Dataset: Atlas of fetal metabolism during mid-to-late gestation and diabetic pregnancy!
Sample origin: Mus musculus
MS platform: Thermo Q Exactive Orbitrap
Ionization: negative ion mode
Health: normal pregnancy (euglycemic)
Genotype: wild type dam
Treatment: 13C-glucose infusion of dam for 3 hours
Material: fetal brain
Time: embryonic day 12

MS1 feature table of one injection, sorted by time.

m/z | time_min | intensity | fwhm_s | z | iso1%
181.0159 | 4.35 | 3.2e4 | 20 | - | -
173.9558 | 4.35 | 3.0e4 | 29 | - | -
268.9447 | 4.35 | 2.9e4 | 13 | - | -
122.0707 | 4.35 | 2.5e4 | 49 | - | -
162.0213 | 4.35 | 2.3e4 | 23 | - | -
235.0379 | 4.35 | 2.2e4 | 20 | - | -
174.9530 | 4.35 | 2.1e4 | 109 | - | -
142.0855 | 4.35 | 1.9e4 | 57 | - | -
185.0433 | 4.35 | 1.6e4 | 106 | - | -
151.0383 | 4.35 | 1.5e4 | 39 | - | -
301.9990 | 4.40 | 1.2e5 | 13 | - | -
130.1014 | 4.40 | 6.0e4 | 26 | - | -
304.1022 | 4.40 | 4.7e4 | 36 | - | -
130.1247 | 4.40 | 4.1e4 | 45 | - | -
325.9658 | 4.40 | 3.7e4 | 13 | - | -
182.9281 | 4.40 | 3.4e4 | 20 | - | -
130.0905 | 4.40 | 2.8e4 | 35 | - | -
197.0205 | 4.40 | 2.7e4 | 16 | - | -
363.1754 | 4.40 | 1.5e4 | 23 | - | -
196.0598 | 4.40 | 1.4e4 | 35 | - | -
182.9871 | 4.46 | 9.6e4 | 71 | - | -
270.1005 | 4.46 | 8.8e4 | 32 | - | -
182.9334 | 4.46 | 8.3e4 | 23 | - | -
201.1116 | 4.46 | 6.5e4 | 42 | - | -
322.1127 | 4.46 | 3.5e4 | 29 | - | -
196.0711 | 4.46 | 3.5e4 | 32 | - | -
150.0156 | 4.46 | 3.4e4 | 32 | - | -
324.1645 | 4.46 | 3.2e4 | 19 | - | -
144.0437 | 4.46 | 2.9e4 | 26 | - | -
184.0711 | 4.46 | 2.1e4 | 23 | - | -
131.0826 | 4.46 | 1.9e4 | 32 | - | -
229.0580 | 4.46 | 1.4e4 | 20 | - | -
306.0564 | 4.51 | 1.3e5 | 20 | 1 | 21
308.0719 | 4.51 | 9.7e4 | 20 | - | -
348.0894 | 4.51 | 7.8e4 | 38 | 1 | 19
219.0882 | 4.51 | 7.2e4 | 29 | - | -
281.0977 | 4.51 | 4.4e4 | 23 | - | -
411.1248 | 4.51 | 3.7e4 | 35 | - | -
130.0804 | 4.51 | 3.2e4 | 26 | - | -
136.0056 | 4.51 | 2.8e4 | 32 | - | -
339.1212 | 4.51 | 2.7e4 | 29 | - | -
236.9519 | 4.51 | 2.6e4 | 13 | - | -
220.0915 | 4.56 | 1.5e5 | 32 | 1 | 17
273.0750 | 4.56 | 1.1e5 | 19 | - | -
280.0773 | 4.56 | 9.4e4 | 16 | - | -
218.0847 | 4.56 | 9.1e4 | 29 | - | -
176.0549 | 4.56 | 7.5e4 | 35 | - | -
300.1185 | 4.56 | 6.0e4 | 19 | - | -
213.0112 | 4.56 | 5.8e4 | 16 | - | -
283.0874 | 4.56 | 3.9e4 | 16 | - | -
251.0305 | 4.56 | 3.3e4 | 19 | - | -
272.1071 | 4.56 | 3.2e4 | 26 | - | -
236.9785 | 4.56 | 3.2e4 | 13 | - | -
350.0964 | 4.56 | 2.9e4 | 39 | - | -
256.0659 | 4.56 | 2.9e4 | 22 | - | -
142.9944 | 4.56 | 2.5e4 | 42 | - | -
130.0129 | 4.56 | 2.5e4 | 35 | - | -
267.0823 | 4.56 | 1.4e4 | 13 | - | -
467.2220 | 4.56 | 1.4e4 | 16 | - | -
158.1169 | 4.62 | 2.1e5 | 35 | 1 | 17
204.0855 | 4.62 | 2.1e5 | 60 | 1 | 9
152.0083 | 4.62 | 1.4e5 | 32 | - | -
266.1144 | 4.62 | 8.8e4 | 32 | - | -
204.1137 | 4.62 | 8.3e4 | 39 | - | -
160.1236 | 4.62 | 8.0e4 | 39 | - | -
444.1964 | 4.62 | 4.6e4 | 35 | - | -
220.1176 | 4.62 | 3.7e4 | 35 | - | -
101.9791 | 4.62 | 3.4e4 | 19 | - | -
286.0895 | 4.62 | 2.3e4 | 32 | - | -
169.0854 | 4.62 | 1.5e4 | 79 | - | -
145.9690 | 4.62 | 1.5e4 | 13 | - | -
231.0973 | 4.62 | 1.4e4 | 16 | - | -
128.0722 | 4.62 | 1.1e4 | 16 | - | -
264.1076 | 4.67 | 2.0e5 | 39 | 1 | 20
173.0075 | 4.67 | 1.1e5 | 38 | - | -
250.0667 | 4.67 | 4.9e4 | 22 | - | -
179.0652 | 4.67 | 4.4e4 | 35 | - | -
132.0470 | 4.67 | 3.0e4 | 35 | - | -
184.9511 | 4.67 | 3.0e4 | 35 | - | -
130.1261 | 4.67 | 2.8e4 | 32 | - | -
151.0244 | 4.67 | 2.0e4 | 22 | - | -
185.0914 | 4.67 | 2.0e4 | 45 | - | -
94.9909 | 4.67 | 1.9e4 | 13 | - | -
222.1242 | 4.67 | 1.8e4 | 25 | - | -
189.0778 | 4.67 | 1.6e4 | 22 | - | -
236.0034 | 4.67 | 1.5e4 | 32 | - | -
156.0115 | 4.73 | 1.1e5 | 35 | - | -
182.9546 | 4.73 | 8.7e4 | 64 | - | -
253.0487 | 4.73 | 7.0e4 | 32 | - | -
131.0436 | 4.73 | 6.3e4 | 39 | - | -
130.0692 | 4.73 | 6.0e4 | 35 | - | -
112.0135 | 4.73 | 4.6e4 | 29 | - | -
184.9310 | 4.73 | 3.6e4 | 80 | - | -
94.9688 | 4.73 | 2.5e4 | 271 | - | -
128.0177 | 4.73 | 2.3e4 | 32 | - | -
158.0182 | 4.73 | 2.2e4 | 29 | - | -
99.0050 | 4.73 | 1.8e4 | 77 | - | -
245.1130 | 4.73 | 1.8e4 | 19 | - | -
215.1021 | 4.73 | 1.7e4 | 22 | - | -
125.8986 | 4.73 | 1.3e4 | 54 | - | -
